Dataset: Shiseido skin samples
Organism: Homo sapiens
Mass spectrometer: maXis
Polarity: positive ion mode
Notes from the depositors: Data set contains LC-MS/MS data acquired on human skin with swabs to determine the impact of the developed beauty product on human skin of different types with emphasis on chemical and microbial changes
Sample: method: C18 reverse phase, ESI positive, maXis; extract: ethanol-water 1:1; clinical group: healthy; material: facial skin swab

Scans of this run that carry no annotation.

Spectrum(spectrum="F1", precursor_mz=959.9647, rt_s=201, peak_list=[(208.1407,22),(294.0934,19),(433.9423,25),(451.5022,36),(507.9880,20),(526.8422,22),(529.8426,21),(529.9327,29),(538.6416,21),(558.7868,20),(602.3082,22),(639.1464,25),(646.7224,37),(687.4144,20),(755.2230,21),(794.8732,19),(853.9188,19),(883.6593,24),(946.0246,51),(958.0058,61),(958.1818,20),(959.9717,100)])

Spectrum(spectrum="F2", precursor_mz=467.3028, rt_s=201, peak_list=[(89.0594,79),(102.0695,11),(107.0684,13),(124.0831,11),(133.0851,81),(134.0889,12),(177.1133,100),(188.1071,18),(207.0558,11),(218.1052,17),(221.1404,19),(232.1318,29),(233.0722,15),(259.1170,11),(283.1738,13),(284.1411,21),(298.1689,15),(450.2718,30),(458.7888,29),(461.2626,52),(461.7709,27),(465.2507,19)])

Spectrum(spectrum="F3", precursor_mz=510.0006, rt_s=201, peak_list=[(100.1168,35),(133.0697,33),(145.0521,35),(181.0488,27),(244.0742,29),(245.9407,31),(251.1046,33),(266.9205,28),(285.0802,28),(324.0912,27),(339.9847,41),(343.1050,38),(356.9682,27),(428.1165,32),(450.9280,29),(453.2457,33),(473.2755,29),(473.7689,41),(480.9743,34),(498.4881,33),(507.4927,45),(508.0086,100)])

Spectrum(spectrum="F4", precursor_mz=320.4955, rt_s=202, peak_list=[(89.0666,62),(137.0606,18),(187.1125,57),(189.0427,81),(208.0616,49),(216.9778,62),(233.0722,100),(251.0776,61),(254.0850,49),(256.8773,46),(259.0859,49),(262.1162,89),(264.9080,72),(282.8979,81),(284.1362,80),(296.1069,37),(301.0689,40),(302.9492,71),(303.1429,81),(306.1451,66),(309.9108,55),(312.8287,81)])

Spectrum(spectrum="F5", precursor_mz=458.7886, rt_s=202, peak_list=[(87.0413,12),(89.0602,37),(107.0704,13),(108.1015,16),(133.0876,100),(133.1167,18),(166.0908,14),(177.1127,61),(181.0879,14),(195.1245,13),(213.0085,13),(221.1438,54),(232.1297,16),(254.1462,13),(254.8681,21),(276.1492,14),(322.3946,14),(367.2102,13),(368.8731,15),(417.2390,17),(451.2651,16),(451.7819,13)])

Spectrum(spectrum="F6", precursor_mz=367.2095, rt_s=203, peak_list=[(99.0443,9),(133.0869,10),(157.0802,11),(167.1206,10),(182.0171,9),(195.1273,9),(227.0326,11),(233.0750,8),(233.1160,20),(236.1629,13),(251.1255,84),(263.1044,8),(265.1407,10),(273.1850,11),(291.1538,16),(293.1303,9),(310.1725,13),(321.1737,9),(358.0791,10),(365.1374,16),(365.1956,37),(367.2107,100)])

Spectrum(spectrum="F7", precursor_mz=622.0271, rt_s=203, peak_list=[(179.0711,5),(186.9690,5),(233.0790,18),(233.1236,6),(279.1165,6),(282.9899,6),(289.9532,6),(337.0194,7),(390.8858,5),(397.2188,5),(415.9763,6),(428.8499,8),(429.1237,5),(467.2213,6),(475.9967,6),(477.9769,7),(513.9979,8),(519.9946,5),(540.0546,6),(555.1780,6),(559.7729,5),(622.0248,100)])

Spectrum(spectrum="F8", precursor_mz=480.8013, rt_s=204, peak_list=[(89.0592,84),(131.0703,27),(133.0867,100),(134.0904,11),(155.1026,13),(175.0974,17),(177.1140,65),(178.1204,8),(188.1005,8),(195.1247,7),(199.1256,10),(210.1174,15),(221.1352,31),(239.1467,26),(265.1609,11),(283.1807,10),(284.1798,7),(309.2056,8),(327.2020,8),(354.2293,8),(435.2297,10),(441.2735,10)])

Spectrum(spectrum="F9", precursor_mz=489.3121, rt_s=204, peak_list=[(89.0605,64),(117.0862,11),(133.0852,100),(134.0867,16),(166.0865,17),(167.0773,11),(177.1123,52),(188.0988,18),(207.0598,14),(221.1387,23),(232.1292,18),(254.1416,26),(262.1304,22),(265.1564,13),(327.1989,13),(371.2308,14),(469.2464,11),(472.2927,12),(480.8002,25),(481.2954,11),(483.2783,55),(483.7780,24)])

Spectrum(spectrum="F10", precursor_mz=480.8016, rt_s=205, peak_list=[(89.0581,45),(133.0869,100),(166.0889,21),(221.1427,14),(239.1450,11),(243.0802,13),(250.1589,11),(257.0722,12),(265.1656,14),(283.1722,19),(303.1908,14),(314.8574,12),(327.1896,21),(333.0618,21),(347.1234,13),(384.1656,13),(410.4828,18),(413.2057,20),(446.8551,12),(464.8674,12),(472.7736,11),(479.2376,25)])

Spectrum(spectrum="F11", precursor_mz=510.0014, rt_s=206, peak_list=[(89.0606,32),(117.0921,12),(133.0861,100),(175.0945,23),(177.1108,70),(178.1171,16),(195.1238,10),(221.1369,22),(243.1220,15),(276.1551,16),(283.1767,26),(333.0658,13),(477.7017,10),(480.4982,12),(480.7943,15),(491.2631,21),(494.2959,11),(502.8194,59),(503.3092,31),(505.2902,28),(507.4997,45),(507.9906,15)])

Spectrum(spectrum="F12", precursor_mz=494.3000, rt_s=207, peak_list=[(89.0590,45),(107.0729,5),(131.0715,9),(133.0856,100),(133.1429,5),(134.0934,4),(146.0925,9),(164.1031,11),(177.1131,64),(195.1227,8),(199.1274,14),(219.1178,5),(221.1370,24),(239.1452,9),(249.0864,5),(265.1675,6),(283.1762,14),(284.1755,5),(327.1971,8),(329.3416,5),(351.2074,5),(387.1036,4)])

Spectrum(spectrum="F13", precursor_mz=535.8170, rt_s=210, peak_list=[(89.0603,70),(117.0903,12),(133.0862,100),(144.0777,19),(155.1019,11),(177.1124,81),(178.1194,17),(199.1268,12),(221.1412,16),(232.1272,12),(239.1452,18),(243.1502,14),(254.1391,9),(265.1671,10),(283.1756,22),(303.1106,8),(327.2043,11),(524.8265,26),(525.3241,11),(527.3065,45),(527.8062,47),(533.8358,12)])

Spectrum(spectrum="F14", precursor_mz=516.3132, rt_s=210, peak_list=[(89.0603,18),(133.0858,100),(156.0733,7),(177.1135,47),(185.0863,10),(221.1380,30),(223.1573,15),(269.1691,9),(283.1796,8),(298.9999,9),(309.1819,8),(327.2065,9),(357.1941,13),(372.7014,7),(385.1008,9),(454.9252,9),(469.1761,9),(498.5011,10),(500.3091,10),(509.9411,9),(513.3546,8),(516.3159,17)])

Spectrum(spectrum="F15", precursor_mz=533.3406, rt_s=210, peak_list=[(89.0599,100),(124.0818,28),(133.0849,55),(166.0889,26),(177.1175,32),(201.1109,28),(243.1190,34),(261.1366,22),(277.1019,26),(305.1273,23),(339.9801,26),(364.7132,25),(365.9170,24),(415.2346,27),(508.0019,22),(516.8380,26),(524.8455,22),(525.2848,23),(525.3245,57),(525.8287,29),(527.3096,48),(527.8072,43)])

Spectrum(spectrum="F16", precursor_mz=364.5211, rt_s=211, peak_list=[(87.0492,6),(89.0614,39),(117.0894,6),(133.0862,100),(134.0864,10),(144.0750,9),(164.1008,10),(166.0893,7),(177.1129,37),(188.1027,11),(190.0948,6),(212.8777,8),(221.1416,8),(233.0780,5),(234.0651,7),(249.1270,7),(278.1535,8),(283.1704,17),(289.0800,9),(307.1572,6),(327.2006,6),(340.8936,9)])

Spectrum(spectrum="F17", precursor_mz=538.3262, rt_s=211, peak_list=[(87.0481,6),(89.0596,66),(102.0686,9),(107.0720,4),(131.0709,10),(133.0862,100),(134.0906,14),(155.1009,8),(175.0959,14),(177.1122,98),(199.1253,19),(221.1384,30),(239.1501,11),(243.1510,7),(265.1665,14),(283.1753,11),(309.1891,5),(327.2019,10),(371.2294,4),(441.2653,5)])

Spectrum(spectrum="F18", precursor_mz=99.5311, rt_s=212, peak_list=[(90.5254,100)])

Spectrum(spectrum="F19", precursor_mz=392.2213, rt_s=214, peak_list=[(89.0594,100),(117.0876,16),(133.0863,88),(166.0918,25),(177.1122,82),(188.1015,16),(189.0414,30),(204.7720,21),(207.0560,40),(218.0971,20),(232.1268,20),(233.0715,49),(240.1064,26),(251.0799,30),(265.1594,20),(277.0933,34),(278.1016,17),(321.1234,17),(322.1246,17),(327.2026,17),(386.8807,20)])

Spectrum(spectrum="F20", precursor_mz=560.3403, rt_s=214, peak_list=[(89.0603,74),(95.0495,6),(117.0904,6),(122.0370,4),(131.0687,7),(133.0867,100),(151.0959,5),(175.0963,14),(177.1122,76),(178.1161,8),(199.1252,6),(221.1398,22),(239.1453,8),(265.1619,7),(309.1869,6),(327.2005,15),(328.2076,4),(371.2343,4),(415.2572,5),(441.1711,4),(547.3360,7),(560.3381,6)])

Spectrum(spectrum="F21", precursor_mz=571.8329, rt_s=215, peak_list=[(87.0474,10),(89.0593,39),(118.0923,16),(131.0718,18),(133.0872,100),(175.0985,9),(177.1130,57),(178.1217,10),(188.1026,20),(221.1401,23),(230.1479,11),(243.1438,10),(254.1367,21),(276.1552,10),(283.1786,23),(289.1635,11),(305.1678,14),(328.2053,9),(353.2308,9),(424.3116,9),(569.3525,15),(570.3106,9)])

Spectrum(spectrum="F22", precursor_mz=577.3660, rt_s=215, peak_list=[(89.0589,40),(133.0857,100),(177.1102,56),(195.1233,13),(221.1297,13),(221.1638,15),(222.1449,14),(233.0849,13),(240.1157,16),(283.1759,16),(298.1685,14),(421.5179,13),(430.5206,15),(437.2598,14),(531.2820,15),(549.8232,13),(556.8023,13),(568.8464,35),(569.3461,14),(570.3725,16),(571.3256,26),(574.7339,16)])

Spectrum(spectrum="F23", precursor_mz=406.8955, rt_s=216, peak_list=[(89.0601,70),(90.0608,6),(102.0666,7),(124.0788,8),(131.0694,8),(133.0855,100),(142.0883,5),(146.0923,8),(155.0953,9),(177.1129,61),(188.1017,8),(199.1241,7),(219.1213,6),(221.1373,26),(233.0752,9),(265.1688,5),(277.0940,5),(283.1750,18),(284.1430,5),(327.2022,10),(371.2328,10),(401.2363,5)])

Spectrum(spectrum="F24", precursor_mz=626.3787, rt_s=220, peak_list=[(87.0436,5),(89.0595,39),(117.0898,5),(131.0700,11),(133.0862,100),(134.0902,10),(161.1171,8),(175.0987,10),(177.1132,64),(178.1160,7),(199.1278,16),(221.1377,32),(222.1397,4),(239.1502,6),(243.1513,9),(265.1656,12),(283.1720,8),(327.2033,8),(371.2282,6),(441.2676,5),(529.3259,5),(623.8701,6)])

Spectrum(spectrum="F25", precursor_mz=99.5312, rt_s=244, peak_list=[(82.0165,96),(97.0066,100)])

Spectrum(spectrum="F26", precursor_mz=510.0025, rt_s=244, peak_list=[(107.0701,28),(133.0851,85),(155.0944,23),(177.1067,28),(190.0479,26),(238.9515,26),(247.9324,26),(257.1708,25),(309.2010,31),(348.9861,24),(451.3246,21),(451.4909,29),(453.9530,57),(484.1569,31),(491.2618,25),(498.4944,63),(498.9979,21),(499.0291,28),(507.2566,35),(507.5071,100),(508.0011,62),(508.2910,36)])

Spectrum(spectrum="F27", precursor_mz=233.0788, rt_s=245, peak_list=[(91.0520,10),(164.0725,3),(184.0765,16),(211.9215,5),(211.9445,5),(211.9959,4),(212.0422,2),(212.8248,2),(215.1947,13),(218.8909,12),(223.0906,15),(233.0804,100)])

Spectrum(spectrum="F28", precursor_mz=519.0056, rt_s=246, peak_list=[(103.0744,14),(133.0843,15),(177.1107,13),(221.1427,15),(233.0679,14),(335.0298,14),(363.1092,14),(451.4936,14),(451.8477,14),(453.9476,15),(465.8168,14),(466.2362,16),(468.4531,17),(479.4785,13),(482.2707,15),(498.4973,100),(499.3419,13),(501.2905,15),(507.5045,58),(507.6604,25),(507.9991,21),(508.5017,13)])

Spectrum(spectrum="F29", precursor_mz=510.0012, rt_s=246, peak_list=[(99.0801,16),(113.0615,13),(127.0727,12),(150.9558,12),(176.0866,13),(194.9545,12),(231.1773,13),(233.8963,12),(239.1829,14),(243.1395,14),(339.9398,20),(395.4775,12),(412.9858,13),(458.9366,15),(465.8469,12),(467.1345,12),(473.9606,11),(480.4737,11),(498.4943,38),(507.2943,23),(507.5015,100),(507.7977,13)])

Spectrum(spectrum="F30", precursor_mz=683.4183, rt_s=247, peak_list=[(85.0640,3),(107.0900,2),(137.0509,2),(147.1085,3),(175.1005,2),(193.0839,3),(209.1387,3),(239.1535,3),(291.2085,3),(316.2246,2),(320.1013,3),(419.2538,4),(463.9309,2),(479.8143,2),(486.2584,4),(513.7993,3),(523.1822,3),(532.1771,3),(601.3205,3),(652.4130,2),(672.2264,2),(683.4205,100)])

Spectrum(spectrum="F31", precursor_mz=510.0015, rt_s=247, peak_list=[(166.0289,17),(229.9479,18),(243.0472,15),(249.0135,14),(260.1016,15),(299.9354,14),(309.9708,16),(315.0891,14),(319.9374,14),(341.9246,14),(395.4840,14),(442.4872,16),(451.4946,14),(455.0192,16),(478.2798,14),(497.9704,22),(498.4944,95),(506.3805,16),(507.5005,100),(507.6555,14),(507.9952,15),(508.2711,13)])

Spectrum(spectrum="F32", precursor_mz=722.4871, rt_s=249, peak_list=[(85.0677,6),(99.0440,5),(117.0912,13),(181.1345,5),(182.0037,5),(191.0656,5),(191.1245,5),(229.1224,5),(273.1823,6),(327.1500,4),(341.1048,5),(341.2173,4),(377.2022,5),(398.2141,6),(436.2004,5),(487.3006,9),(501.1430,5),(561.9565,5),(678.8995,5),(679.3663,5),(720.8955,7),(722.4896,100)])

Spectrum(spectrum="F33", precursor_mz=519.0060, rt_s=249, peak_list=[(103.0757,94),(131.1033,30),(165.1172,30),(177.1156,43),(191.1204,29),(193.0535,29),(207.9504,35),(208.0746,29),(229.9258,31),(261.1066,42),(283.2600,32),(286.0814,36),(324.2314,30),(346.1962,31),(359.0163,36),(367.1771,28),(433.9521,33),(498.4960,43),(499.0036,50),(499.6682,37),(507.5056,100),(507.9964,60)])

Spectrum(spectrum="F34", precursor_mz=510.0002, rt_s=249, peak_list=[(103.0755,64),(107.0675,19),(146.0699,22),(155.1031,23),(177.1101,74),(232.1279,18),(235.1556,17),(292.0272,21),(305.0979,21),(321.9246,19),(359.1959,23),(359.2374,18),(374.0547,21),(399.2636,22),(454.9228,27),(486.1528,18),(498.4995,27),(499.4869,21),(507.2903,31),(507.4922,100),(507.7870,20),(508.0068,39)])

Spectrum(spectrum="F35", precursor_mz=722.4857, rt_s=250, peak_list=[(83.0492,25),(109.0652,23),(237.1652,19),(254.1368,18),(256.1901,18),(271.0104,21),(281.0842,26),(309.2122,18),(329.1620,19),(335.0327,26),(354.2442,31),(369.1876,21),(389.7133,27),(417.2267,19),(469.2889,19),(488.8101,29),(561.3466,32),(578.8026,19),(599.7523,19),(610.0764,18),(720.7219,25),(722.4898,100)])

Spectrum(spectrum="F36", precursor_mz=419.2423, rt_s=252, peak_list=[(89.0585,15),(103.0747,46),(133.0892,13),(143.0192,16),(167.0642,12),(167.0934,11),(173.0729,14),(173.1270,17),(193.0523,11),(207.0635,17),(224.0065,13),(230.0457,11),(268.1594,11),(288.8907,14),(294.0866,13),(361.1010,20),(393.1189,16),(399.2280,13),(416.2450,14),(417.2685,17),(417.7389,16),(419.2473,100)])

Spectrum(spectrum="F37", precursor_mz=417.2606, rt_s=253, peak_list=[(103.0746,100),(104.0774,20),(117.0917,50),(118.0980,24),(131.0671,23),(133.0854,50),(149.0622,17),(179.1282,19),(191.1089,24),(191.1282,23),(202.1235,30),(223.0658,18),(265.1057,23),(293.1229,32),(303.1365,23),(303.2870,20),(349.1014,18),(359.2452,18),(377.2067,34),(390.8853,19),(398.2512,24),(401.2227,30)])

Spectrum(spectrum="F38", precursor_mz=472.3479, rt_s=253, peak_list=[(89.0612,11),(104.0788,9),(117.0904,14),(132.1117,13),(147.0988,13),(161.1349,8),(166.0940,9),(177.1137,15),(203.0634,9),(215.0559,8),(265.0867,9),(267.0915,9),(291.2126,8),(331.3664,13),(355.2476,9),(438.2564,11),(439.2664,9),(447.8487,10),(455.3214,9),(470.3018,8),(470.3891,9),(472.3521,100)])

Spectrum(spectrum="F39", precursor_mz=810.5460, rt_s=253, peak_list=[(103.0795,26),(115.0712,11),(145.0965,11),(191.0701,12),(272.2067,13),(291.1685,12),(300.0990,13),(304.0653,13),(322.0696,15),(348.1705,12),(371.0769,11),(424.9117,13),(440.1339,11),(522.6497,16),(622.3011,12),(655.2088,12),(655.2365,13),(722.4204,16),(748.2208,13),(748.4334,11),(774.8421,17),(810.5438,100)])

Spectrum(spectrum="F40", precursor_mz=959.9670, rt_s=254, peak_list=[(132.0910,16),(209.0899,18),(247.1394,19),(257.0797,18),(265.1763,17),(354.0910,18),(417.1612,17),(490.2468,16),(499.6646,17),(505.2792,15),(513.3921,16),(532.7112,15),(545.9556,22),(622.3008,19),(656.8138,17),(878.1049,20),(902.6841,23),(941.4861,17),(947.8779,19),(957.9988,57),(958.2939,18),(959.9719,100)])

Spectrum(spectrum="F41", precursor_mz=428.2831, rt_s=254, peak_list=[(89.0620,35),(95.0480,27),(101.0607,21),(103.0761,100),(117.0915,34),(129.0887,23),(133.0881,65),(147.1025,85),(158.0881,29),(162.1221,26),(195.1389,24),(221.1437,41),(267.1483,23),(327.2117,35),(340.9367,26),(363.0087,23),(369.9027,23),(375.2190,21),(380.8612,21),(399.2762,24),(407.9870,21),(426.2437,52)])

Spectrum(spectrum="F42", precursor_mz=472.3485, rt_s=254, peak_list=[(103.0735,40),(104.0760,16),(132.0994,24),(133.0882,32),(147.1019,22),(160.0924,24),(175.1321,16),(177.1117,15),(214.9612,18),(237.0089,23),(261.1075,18),(263.1889,19),(287.1482,22),(327.1729,17),(336.8860,23),(406.3702,18),(411.2617,15),(425.0935,20),(446.8737,16),(460.9812,21),(465.1444,21),(472.3511,100)])

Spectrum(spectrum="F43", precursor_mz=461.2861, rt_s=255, peak_list=[(103.0761,100),(117.0901,56),(129.0891,32),(147.1064,42),(161.1134,50),(162.1068,28),(177.1105,25),(189.0459,32),(211.1207,26),(221.1371,52),(224.1329,54),(227.1154,25),(253.1646,32),(265.1791,34),(295.1208,28),(305.2432,26),(323.1696,28),(355.2434,24),(404.2388,25),(423.2158,24),(447.7191,28),(459.2864,26)])

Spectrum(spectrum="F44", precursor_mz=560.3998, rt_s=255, peak_list=[(89.0591,8),(103.0783,7),(117.0917,7),(147.1026,7),(177.1145,5),(205.1502,5),(212.8606,5),(221.1364,6),(226.0902,5),(239.1419,5),(265.0883,6),(317.8700,5),(325.2187,5),(414.6837,5),(480.2815,6),(483.3309,5),(498.4765,5),(501.7357,6),(507.5018,7),(507.9964,5),(519.0068,5),(560.3989,100)])

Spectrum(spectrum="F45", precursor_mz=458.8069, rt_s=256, peak_list=[(99.0447,18),(99.0786,21),(103.0764,100),(104.0970,23),(117.0925,73),(133.0839,22),(147.0998,28),(161.1165,56),(205.1478,18),(206.1376,27),(224.1360,26),(239.1400,45),(251.0338,21),(255.1804,18),(303.1634,19),(309.7078,20),(319.1796,19),(323.9339,23),(398.8556,20),(400.8396,19),(434.2824,18),(457.1792,24)])

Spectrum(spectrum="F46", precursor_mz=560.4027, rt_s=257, peak_list=[(103.0743,11),(117.0924,5),(121.0655,5),(133.0894,6),(147.1000,8),(177.1094,11),(201.1412,4),(209.1146,5),(235.1057,4),(236.1254,4),(267.1759,4),(295.8211,4),(309.1538,5),(331.1317,4),(415.0114,5),(427.1808,5),(469.8446,4),(514.7800,4),(524.3956,4),(546.0399,4),(558.3921,4),(560.3994,100)])

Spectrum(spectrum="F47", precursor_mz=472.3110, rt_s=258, peak_list=[(89.0596,60),(103.0769,100),(117.0902,38),(133.0816,16),(135.1053,18),(147.1030,38),(151.0807,24),(177.1114,32),(191.1310,19),(209.0442,21),(227.0536,28),(235.1257,19),(339.2461,17),(356.0962,22),(380.2177,21),(394.9246,17),(431.9881,19),(443.9718,21),(450.4706,20),(470.2747,85),(470.3442,17),(470.7750,44)])

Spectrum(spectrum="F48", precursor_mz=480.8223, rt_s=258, peak_list=[(103.0730,76),(104.0786,28),(105.0937,27),(117.0899,100),(133.0853,20),(147.1090,30),(177.1142,25),(184.1630,21),(251.1581,29),(272.1578,26),(279.1840,39),(282.1751,38),(285.1359,23),(304.1874,30),(326.2098,22),(348.3964,23),(429.3522,25),(443.8171,27),(464.8762,24),(478.2251,24),(479.2229,46),(479.2678,24)])

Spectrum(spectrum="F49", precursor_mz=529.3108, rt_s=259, peak_list=[(89.0616,5),(103.0750,11),(117.1047,4),(133.0841,6),(147.0990,4),(158.0951,6),(177.1133,6),(209.1223,4),(217.1213,4),(253.1434,4),(268.1716,4),(301.1058,4),(443.2130,4),(451.2441,4),(498.4944,6),(507.4961,4),(517.0195,5),(521.3096,4),(526.3010,5),(526.8207,10),(527.3381,6),(529.3137,100)])

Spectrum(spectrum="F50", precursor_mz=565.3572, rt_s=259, peak_list=[(137.0929,5),(147.1049,6),(193.0841,6),(248.1258,5),(327.9574,9),(349.9044,7),(359.1387,6),(374.8495,5),(377.2276,5),(385.7466,9),(395.0593,6),(395.2553,5),(446.8571,6),(509.9194,7),(527.5102,6),(529.3120,8),(538.0417,8),(547.5322,7),(562.4035,7),(563.2200,6),(563.3388,8),(565.3553,100)])

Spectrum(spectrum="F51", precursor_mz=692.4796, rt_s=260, peak_list=[(81.0344,5),(104.0809,4),(117.0897,5),(161.1185,5),(162.1156,7),(191.1228,5),(209.1595,4),(214.1519,4),(255.1295,3),(305.1734,4),(323.1538,5),(371.2668,4),(451.2034,4),(459.8204,4),(536.3267,4),(539.5443,4),(541.3577,3),(587.6316,4),(593.8496,6),(689.2806,4),(690.3767,4),(692.4778,100)])

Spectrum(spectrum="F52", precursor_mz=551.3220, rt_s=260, peak_list=[(89.0577,6),(97.0645,3),(103.0755,20),(117.0926,6),(121.0989,3),(133.0846,7),(147.1037,10),(161.1168,5),(177.1116,15),(211.1343,3),(298.1685,3),(312.2078,4),(354.8090,3),(387.7107,4),(407.2255,4),(527.0306,4),(547.8401,3),(548.3138,14),(548.3691,4),(548.8401,14),(549.3441,16),(551.3185,100)])

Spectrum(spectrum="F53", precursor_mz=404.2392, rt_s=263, peak_list=[(89.0580,8),(103.0752,24),(104.0777,12),(117.0892,18),(133.0840,10),(147.1029,12),(158.0958,20),(172.1112,8),(177.1120,12),(191.0195,8),(191.1316,8),(199.0950,10),(209.1198,7),(220.1267,7),(226.2085,10),(270.2468,19),(283.1712,9),(287.0023,9),(325.2175,7),(346.1390,8),(401.7437,16),(404.2407,100)])

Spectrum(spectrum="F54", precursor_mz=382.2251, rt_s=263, peak_list=[(89.0608,100),(117.0892,56),(121.0825,64),(145.0903,44),(147.1055,71),(177.1147,37),(180.1066,62),(208.0748,52),(211.9233,82),(213.0264,60),(222.9983,52),(251.0842,53),(296.3475,45),(297.1364,30),(297.1660,52),(329.8975,93),(335.1570,39),(346.1237,34),(364.2516,33),(366.1400,55),(377.8952,48),(379.7907,33)])

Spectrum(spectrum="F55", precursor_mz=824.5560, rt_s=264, peak_list=[(103.0749,12),(107.0472,4),(117.0917,7),(133.0850,6),(147.1030,4),(157.0838,4),(161.1167,4),(205.1418,6),(221.1096,3),(243.9099,3),(298.1638,3),(398.4131,4),(447.9253,3),(454.3459,3),(550.7693,3),(557.3497,4),(581.9267,4),(658.4933,5),(691.7168,4),(692.2128,4),(785.5784,4),(824.5555,100)])

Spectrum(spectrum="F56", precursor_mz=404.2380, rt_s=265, peak_list=[(103.0750,52),(117.0933,26),(134.1167,12),(147.1010,22),(191.1295,12),(221.1157,11),(225.1102,20),(231.1421,14),(245.1360,12),(263.1429,16),(270.2439,14),(271.2436,21),(311.2149,14),(331.1212,14),(336.8792,12),(351.6863,13),(387.1436,11),(396.8901,13),(401.2319,15),(401.7263,20),(402.2551,13),(404.2427,100)])

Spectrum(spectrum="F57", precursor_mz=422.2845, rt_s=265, peak_list=[(87.0829,14),(89.0601,12),(103.0758,100),(117.0909,61),(131.0723,9),(133.0864,21),(147.1023,14),(158.1071,10),(161.1182,36),(175.1326,9),(177.1138,22),(191.1279,34),(205.1391,11),(221.1366,9),(236.1551,10),(239.1518,13),(249.1694,17),(253.1579,13),(275.1624,14),(315.1743,10),(319.2004,12),(389.2172,14)])

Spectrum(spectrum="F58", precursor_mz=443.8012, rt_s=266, peak_list=[(103.0759,100),(117.0913,43),(131.0764,7),(133.0862,35),(147.1019,43),(158.0925,8),(161.1193,25),(167.0922,9),(177.1131,29),(180.1065,9),(185.8966,7),(191.1275,14),(199.0925,10),(209.1286,9),(221.1310,7),(231.1524,8),(235.1527,13),(253.1631,8),(301.1577,11),(312.1661,7),(360.2313,7),(429.8773,9)])

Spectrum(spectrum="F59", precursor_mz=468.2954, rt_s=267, peak_list=[(89.0601,18),(103.0757,100),(104.0772,18),(117.0912,65),(118.0939,9),(129.0903,8),(133.0858,38),(147.1015,41),(161.1200,8),(165.1079,13),(177.1148,11),(178.1146,11),(191.1235,9),(209.1360,8),(228.1388,8),(253.1638,10),(279.1785,11),(297.1803,7),(341.2186,7),(355.2511,8),(389.2169,8),(407.2311,7)])

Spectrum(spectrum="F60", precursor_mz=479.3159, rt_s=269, peak_list=[(89.0602,87),(95.0760,15),(102.0674,15),(103.0754,100),(117.0913,53),(133.0859,34),(147.0969,21),(151.0864,21),(161.1171,19),(175.1391,16),(199.0952,15),(235.1563,25),(237.1315,15),(355.2219,18),(371.8729,19),(381.2544,18),(435.3203,15),(437.3218,18),(448.5453,16),(467.8825,15),(477.2849,69),(477.7866,16)])

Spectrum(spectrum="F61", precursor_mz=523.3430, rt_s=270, peak_list=[(89.0598,14),(101.0658,9),(103.0765,100),(117.0907,91),(133.0861,61),(143.1076,10),(147.1011,60),(161.1208,27),(177.1116,49),(191.1256,25),(205.1468,9),(221.1376,28),(222.1449,13),(224.1295,10),(253.1673,27),(265.1658,10),(279.1864,13),(297.1886,9),(327.1987,12),(341.2134,14),(507.4964,12),(521.3139,46)])

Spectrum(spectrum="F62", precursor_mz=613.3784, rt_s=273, peak_list=[(89.0605,14),(103.0752,100),(117.0898,47),(129.0933,8),(131.1055,11),(133.0839,29),(147.1020,72),(161.1193,25),(173.1148,8),(177.1111,33),(180.1082,8),(191.1260,22),(209.1396,9),(219.1232,8),(226.2127,8),(239.1424,8),(253.1692,8),(293.1941,8),(297.1879,13),(326.1957,7),(515.9006,9),(610.3516,9)])

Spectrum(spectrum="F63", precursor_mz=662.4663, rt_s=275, peak_list=[(103.0756,17),(117.0905,17),(133.0865,8),(147.0999,10),(152.0540,3),(161.1169,10),(162.1218,3),(177.1098,3),(178.1327,2),(179.1282,3),(187.0795,2),(233.1343,4),(235.1481,3),(241.1495,3),(249.1164,3),(503.3165,3),(561.5031,3),(602.4345,3),(623.8304,3),(627.3970,3),(639.8651,3),(662.4679,100)])
